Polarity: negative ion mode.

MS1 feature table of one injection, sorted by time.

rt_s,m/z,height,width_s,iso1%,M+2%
583,536.659,1.1e1,7,-,-
583,625.647,9.1e0,7,-,-
584,505.712,1.2e1,12,-,-
585,303.768,2.3e1,10,-,-
585,367.713,1.1e1,8,-,-
585,224.818,1.1e1,10,-,-
585,240.812,6.6e0,10,-,-
586,242.856,2.8e1,10,-,-
586,163.885,1.5e1,8,-,-
587,307.780,2.6e1,10,-,-
587,187.886,1.6e1,12,-,-
587,316.858,1.5e1,11,-,-
587,234.867,1.4e1,13,-,-
587,488.763,1.3e1,9,-,-
588,383.779,9.1e0,6,-,-
589,101.964,1.9e1,35,-,-
589,362.713,1.8e1,13,-,-
589,430.783,1.7e1,13,-,-
590,310.777,2.1e1,7,-,-
590,189.881,1.7e1,8,-,-
591,401.790,2.0e1,7,-,-
591,365.716,1.3e1,6,-,-
592,531.693,2.4e1,8,-,-
593,192.883,1.1e1,14,-,-
594,190.879,2.8e1,28,-,-
594,174.856,2.8e1,23,-,-
594,244.845,2.2e1,11,-,-
594,340.855,2.1e1,5,-,-
594,259.817,2.0e1,14,-,-
594,264.819,2.0e1,10,-,-
594,248.935,1.2e1,7,-,-
594,243.808,1.1e1,10,-,-
594,112.980,7.4e0,15,-,-
595,342.843,2.8e1,34,-,-
595,563.665,1.0e1,8,-,-
595,497.720,9.1e0,11,-,-
595,464.642,9.1e0,7,-,-
595,539.691,6.1e0,15,-,-
596,307.773,2.9e1,19,-,-
596,142.888,2.2e1,22,-,-
596,163.883,2.0e1,14,-,-
596,176.853,1.9e1,35,-,-
596,586.623,1.0e1,12,-,-
596,114.928,9.1e0,8,-,-
597,536.669,1.2e1,11,-,-
598,270.855,3.0e1,35,-,-
598,262.812,2.6e1,6,-,-
598,217.821,1.2e1,12,-,-
599,102.929,2.8e1,20,-,-
599,145.893,2.6e1,36,-,-
599,166.884,1.5e1,21,-,-
599,218.816,1.4e1,10,-,-
599,402.793,1.3e1,7,-,-
599,475.789,1.2e1,14,-,-
599,431.780,1.0e1,13,-,-
599,413.727,8.1e0,12,-,-
600,303.772,2.4e1,13,-,-
600,174.889,2.0e1,7,-,-
601,450.673,1.0e1,8,-,-
602,298.782,2.2e1,16,-,-
602,533.700,1.7e1,11,-,-
602,243.849,1.6e1,8,-,-
602,201.883,1.2e1,8,-,-
602,136.886,1.0e1,12,-,-
603,401.796,2.4e1,10,-,-
603,531.702,2.3e1,5,-,-
603,418.776,2.1e1,23,-,-
603,216.823,2.0e1,5,-,-
603,496.716,1.7e1,5,-,-
603,250.927,1.3e1,9,-,-
604,140.892,2.1e1,23,-,-
604,214.825,1.4e1,31,-,-
605,316.742,1.4e1,9,-,-
605,204.883,1.3e1,7,-,-
606,305.778,2.6e1,13,-,-
606,260.806,2.2e1,13,-,-
606,496.725,1.9e1,10,-,-
606,636.562,6.1e0,8,-,-
607,208.863,1.3e1,6,-,-
607,646.610,1.0e1,12,-,-
608,184.882,2.1e1,8,-,-
608,493.705,1.2e1,12,-,-
608,158.929,1.2e1,10,-,-
609,174.857,2.9e1,13,-,-
609,248.933,1.9e1,17,-,-
609,316.855,1.3e1,10,-,-
609,447.676,1.1e1,13,-,-
609,198.894,8.2e0,7,-,-
609,134.888,8.1e0,10,-,-
609,549.709,8.1e0,10,-,-
610,148.894,2.2e1,10,-,-
610,318.748,1.7e1,9,-,-
610,699.564,6.1e0,9,-,-
611,100.929,2.9e1,27,-,-
611,319.747,1.7e1,15,-,-
611,527.697,1.6e1,8,-,-
613,346.815,1.9e1,12,-,-
613,246.929,1.5e1,9,-,-
613,442.699,1.2e1,9,-,-
613,420.779,9.1e0,9,-,-
